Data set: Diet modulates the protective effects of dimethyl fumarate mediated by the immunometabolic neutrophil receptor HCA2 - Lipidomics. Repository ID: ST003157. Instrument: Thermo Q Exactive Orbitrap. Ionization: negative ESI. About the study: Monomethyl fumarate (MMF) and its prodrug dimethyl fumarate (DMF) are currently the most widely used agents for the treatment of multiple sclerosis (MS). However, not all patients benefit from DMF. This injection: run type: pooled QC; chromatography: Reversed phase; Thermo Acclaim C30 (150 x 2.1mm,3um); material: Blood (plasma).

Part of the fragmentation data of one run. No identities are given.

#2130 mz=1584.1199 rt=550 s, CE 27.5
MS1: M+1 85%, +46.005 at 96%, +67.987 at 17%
109.5524 4; 116.3047 4; 150.0427 5; 204.4675 6; 233.3147 6; 255.2332 62; 279.2328 100; 303.2331 85; 396.4835 8; 480.3112 13; 551.8356 9; 742.5407 26; 766.5377 27; 856.8329 8

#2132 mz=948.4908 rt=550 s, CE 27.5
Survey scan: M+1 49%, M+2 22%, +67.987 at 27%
91.9718 68; 91.9783 100; 102.9499 29; 146.9394 71; 156.1405 14; 190.9301 19; 270.1485 15; 348.7343 13; 387.6636 19; 885.4052 17

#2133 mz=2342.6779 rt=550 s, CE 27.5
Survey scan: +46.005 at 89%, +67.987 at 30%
214.2020 7; 229.8172 8; 229.8894 7; 255.2336 27; 279.2332 100; 284.8786 7; 303.2323 18; 388.9801 9; 415.2075 8; 489.3744 9; 623.9294 11; 742.5424 25; 766.5341 12; 768.7934 11; 1270.5143 15

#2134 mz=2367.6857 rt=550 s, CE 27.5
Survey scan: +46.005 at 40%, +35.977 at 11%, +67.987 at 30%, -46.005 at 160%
177.6665 12; 246.1122 12; 255.2336 38; 279.2337 100; 280.2369 21; 303.2326 54; 742.5441 37; 792.5467 25; 2190.7024 23

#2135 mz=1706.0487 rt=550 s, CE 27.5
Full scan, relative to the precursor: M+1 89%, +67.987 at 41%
127.6750 43; 211.3990 54; 215.9693 59; 222.7698 52; 251.9463 60; 292.3889 64; 301.4678 61; 1289.8289 100

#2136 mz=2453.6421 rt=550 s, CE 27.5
361.8668 61; 458.8141 78; 464.9865 74; 2397.1821 100

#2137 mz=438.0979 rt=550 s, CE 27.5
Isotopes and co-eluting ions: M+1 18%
51.0276 29; 91.0149 40; 91.9760 100; 150.1908 39

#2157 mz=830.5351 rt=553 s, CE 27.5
91.9716 6; 91.9779 10; 168.0442 3; 192.9845 3; 224.0692 3; 229.1960 4; 279.2328 99; 280.2365 100; 281.2455 52; 282.2526 40; 283.2447 21; 327.2338 30; 334.8695 3; 507.3311 4; 520.3110 7; 762.7464 4; 770.5600 9

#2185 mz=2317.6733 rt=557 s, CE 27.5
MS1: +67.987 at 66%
184.3365 3; 216.1515 3; 224.0692 3; 255.2334 30; 279.2332 100; 280.2374 5; 335.8605 3; 480.3096 9; 742.5402 47; 743.5432 9; 1139.2896 5; 1480.9884 4; 2094.4993 5; 2130.5327 5

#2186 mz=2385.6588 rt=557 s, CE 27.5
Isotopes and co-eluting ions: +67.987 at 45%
207.8505 27; 239.8374 27; 255.2336 40; 279.2335 100; 424.7654 31; 731.4930 38; 957.0702 45; 997.0703 42; 1483.1598 45

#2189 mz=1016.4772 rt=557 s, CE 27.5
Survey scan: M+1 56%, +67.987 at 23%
91.9770 92; 137.9058 56; 146.9400 100; 201.0705 78; 389.7463 59; 504.5457 60; 532.0771 60; 620.4722 65

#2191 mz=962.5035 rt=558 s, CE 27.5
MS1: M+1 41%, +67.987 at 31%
91.9722 77; 91.9784 100; 160.0571 34; 160.9551 41; 194.9700 32; 296.8515 38; 497.5970 39; 553.1408 42; 836.2729 37

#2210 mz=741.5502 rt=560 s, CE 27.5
91.9737 100; 91.9798 27; 242.2199 18; 288.2921 69; 289.2951 67

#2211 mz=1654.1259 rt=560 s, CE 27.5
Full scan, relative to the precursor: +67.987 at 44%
279.2326 100; 280.2350 37; 326.6919 34; 464.0630 42; 942.5994 45

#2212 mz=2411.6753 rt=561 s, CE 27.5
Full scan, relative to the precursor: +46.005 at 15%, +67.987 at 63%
273.9111 31; 279.2336 100; 281.3676 33; 298.3439 38; 366.3098 35; 899.7947 41; 1118.9941 46; 1134.5613 49; 1794.2900 52; 1983.3304 47

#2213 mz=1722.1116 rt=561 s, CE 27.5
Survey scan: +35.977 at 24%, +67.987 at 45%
160.4961 55; 171.9670 54; 208.3372 70; 275.4163 69; 344.1912 78; 392.0240 69; 594.2961 100; 623.7916 93; 782.0802 80; 799.9999 83; 832.6432 83

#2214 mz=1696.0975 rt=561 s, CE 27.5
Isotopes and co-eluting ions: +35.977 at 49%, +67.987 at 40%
119.7131 37; 141.5740 49; 195.8569 56; 229.1080 54; 259.4748 60; 281.4626 58; 297.1367 60; 318.7555 71; 435.0192 69; 559.4597 89; 1021.9838 86; 1463.1299 99; 1617.4747 100

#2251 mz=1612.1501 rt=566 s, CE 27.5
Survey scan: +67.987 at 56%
122.6279 8; 137.7565 7; 183.6092 8; 187.6954 8; 210.3618 8; 246.6191 9; 256.3595 10; 279.2331 100; 281.2491 23; 317.1206 10; 336.5128 9; 506.3300 14; 768.5518 29; 892.6562 14

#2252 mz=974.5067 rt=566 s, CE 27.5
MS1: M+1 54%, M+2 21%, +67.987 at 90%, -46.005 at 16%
91.9723 44; 91.9782 42; 102.9501 33; 146.9398 100; 152.9986 18; 190.2308 21; 501.8034 21; 507.8297 21; 943.1813 22

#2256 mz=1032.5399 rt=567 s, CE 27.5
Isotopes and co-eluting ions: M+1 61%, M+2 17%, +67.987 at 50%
83.9935 6; 91.9718 6; 91.9768 20; 94.9272 5; 106.1365 5; 112.9872 100; 298.7781 6; 537.4904 7; 627.7393 6; 783.5380 6

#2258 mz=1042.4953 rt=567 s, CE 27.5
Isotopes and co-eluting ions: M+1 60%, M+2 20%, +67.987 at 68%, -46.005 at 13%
91.9763 100; 146.9406 30; 205.7770 19; 352.8013 21; 900.5595 24

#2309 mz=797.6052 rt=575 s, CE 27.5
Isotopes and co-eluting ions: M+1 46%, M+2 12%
168.0442 3; 241.2179 35; 287.2863 2; 288.2927 100; 466.2938 5; 737.5834 6

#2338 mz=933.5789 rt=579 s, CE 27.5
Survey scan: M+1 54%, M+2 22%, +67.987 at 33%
82.1020 5; 91.9752 33; 112.9872 100; 116.9424 6; 130.0977 6; 179.9962 7; 180.1186 6; 563.1389 9; 641.5961 7; 857.1901 7

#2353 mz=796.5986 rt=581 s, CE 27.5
91.9752 5; 168.0434 3; 241.2179 33; 287.2866 100; 466.2930 4; 736.5793 6

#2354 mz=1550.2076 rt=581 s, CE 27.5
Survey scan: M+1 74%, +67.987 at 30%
132.9806 2; 179.6703 2; 203.5506 2; 241.2180 29; 287.2869 6; 288.2926 100; 288.3248 4; 399.0465 3; 449.5206 3; 457.9475 3; 466.2943 6; 737.5814 40; 1267.1929 4; 1284.5372 5; 1467.6282 4

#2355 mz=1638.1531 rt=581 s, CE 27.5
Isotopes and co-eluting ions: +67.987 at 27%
152.9968 5; 223.0016 5; 241.0121 19; 264.9676 2; 283.2645 25; 303.2329 25; 305.2477 3; 419.2576 14; 581.3083 13; 599.3204 7; 743.6063 2; 885.5505 100; 886.5504 3

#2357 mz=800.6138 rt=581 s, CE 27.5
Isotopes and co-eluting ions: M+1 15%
91.9765 35; 153.0523 4; 168.0445 7; 241.2170 28; 242.2208 30; 243.2250 12; 288.2925 68; 289.2961 100; 290.2991 57; 291.3016 16; 356.2932 5; 740.5925 11

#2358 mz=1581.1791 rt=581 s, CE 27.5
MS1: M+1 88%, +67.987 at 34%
141.3005 6; 145.0666 6; 180.6636 6; 201.5805 6; 213.5676 7; 241.2184 36; 255.2346 34; 279.2342 19; 288.2924 100; 305.2488 95; 329.4143 8; 352.8027 8; 366.6418 8; 466.2944 12; 466.4817 9; 480.3069 10; 737.5894 36; 768.5621 32; 1427.4020 11

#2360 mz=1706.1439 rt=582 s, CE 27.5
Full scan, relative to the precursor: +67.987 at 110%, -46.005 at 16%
119.4538 5; 123.8837 5; 152.9972 11; 171.0279 6; 191.1691 8; 241.0134 24; 249.3995 8; 283.2646 24; 303.2341 36; 304.2383 12; 362.6295 10; 383.1024 9; 419.2552 16; 449.5474 10; 798.9072 10; 826.8643 11; 885.5494 100; 886.5539 94

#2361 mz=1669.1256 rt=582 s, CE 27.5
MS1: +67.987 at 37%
116.8562 7; 132.2462 6; 132.5975 6; 141.1012 6; 147.5730 8; 152.9968 15; 170.2874 8; 179.4456 8; 241.0128 35; 283.2646 52; 303.2343 29; 304.2375 11; 315.0527 10; 419.2560 13; 486.8878 11; 504.1694 10; 521.5562 13; 581.3096 26; 621.7947 11; 885.5532 100; 886.5522 73

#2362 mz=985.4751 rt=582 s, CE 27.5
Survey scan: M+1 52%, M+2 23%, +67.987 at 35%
91.9713 25; 91.9775 100; 185.1049 15; 379.6641 16; 653.2400 28; 685.2236 16

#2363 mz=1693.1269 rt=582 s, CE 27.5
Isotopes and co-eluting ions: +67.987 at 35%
131.7240 5; 180.6560 6; 182.2773 5; 202.6742 6; 214.8971 6; 234.5282 6; 241.0123 18; 283.2651 24; 294.4483 6; 303.2032 8; 303.2308 34; 331.9581 7; 419.2584 17; 581.3094 15; 885.5518 100; 906.9905 9; 948.2688 10; 1102.8413 8; 1266.9073 10; 1283.8340 9; 1506.3497 11

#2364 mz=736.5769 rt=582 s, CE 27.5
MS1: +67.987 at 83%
58.9397 4; 73.8895 4; 82.0294 4; 91.9724 19; 91.9788 13; 128.9289 4; 168.0437 4; 182.9686 4; 226.8164 4; 241.2175 37; 287.2863 100; 328.8230 5; 376.2919 5; 478.5802 5

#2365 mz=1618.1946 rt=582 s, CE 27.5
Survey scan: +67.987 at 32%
112.9866 100; 114.4602 22; 117.7372 24; 122.3438 22; 122.6214 21; 150.2114 31; 151.5639 27; 162.5903 28; 232.1138 29; 272.9059 34; 288.2946 40; 290.0431 34; 302.2141 32

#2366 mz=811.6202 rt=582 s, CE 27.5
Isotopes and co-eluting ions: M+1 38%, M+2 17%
73.9557 3; 91.9714 8; 91.9776 16; 124.9523 4; 175.7874 4; 241.2170 26; 288.2928 100; 303.2322 19; 304.2368 10; 384.9176 5; 466.2939 5; 531.9358 4; 737.5828 6

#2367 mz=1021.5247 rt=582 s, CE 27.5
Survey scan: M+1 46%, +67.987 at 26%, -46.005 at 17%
91.9730 43; 104.0673 12; 152.9962 15; 167.0773 10; 241.0121 36; 283.2650 48; 303.2328 60; 419.2557 19; 885.5502 100

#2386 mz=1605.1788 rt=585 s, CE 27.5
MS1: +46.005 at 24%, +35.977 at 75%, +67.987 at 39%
110.7542 18; 162.2445 19; 190.9489 24; 206.5405 24; 216.3184 24; 235.0462 25; 241.2175 37; 255.2340 35; 288.2941 100; 329.2491 41; 340.4174 30; 381.6710 28; 396.5852 32; 480.3106 50; 573.7150 38; 943.1072 38

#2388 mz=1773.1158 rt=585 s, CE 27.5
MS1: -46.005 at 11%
148.1794 5; 194.2927 6; 195.9883 7; 224.6420 6; 231.8663 6; 235.2322 7; 241.0127 24; 283.2639 35; 297.0349 8; 303.2334 13; 384.2652 8; 417.2924 7; 581.3104 14; 582.3091 10; 705.4323 10; 710.7380 9; 885.5527 100; 886.5591 43; 976.6699 9

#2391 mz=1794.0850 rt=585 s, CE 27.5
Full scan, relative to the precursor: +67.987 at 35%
146.0690 9; 164.4158 11; 210.3859 11; 241.0118 16; 282.8372 14; 283.2656 26; 303.2308 16; 419.2594 19; 885.5486 100; 886.5546 19; 1675.4508 21; 1783.6548 23

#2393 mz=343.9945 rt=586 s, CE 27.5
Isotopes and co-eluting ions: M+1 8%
91.9725 63; 91.9785 39; 227.9844 31; 235.7349 24; 256.0158 40; 266.9397 26; 284.6916 27; 300.0052 100; 343.9943 32
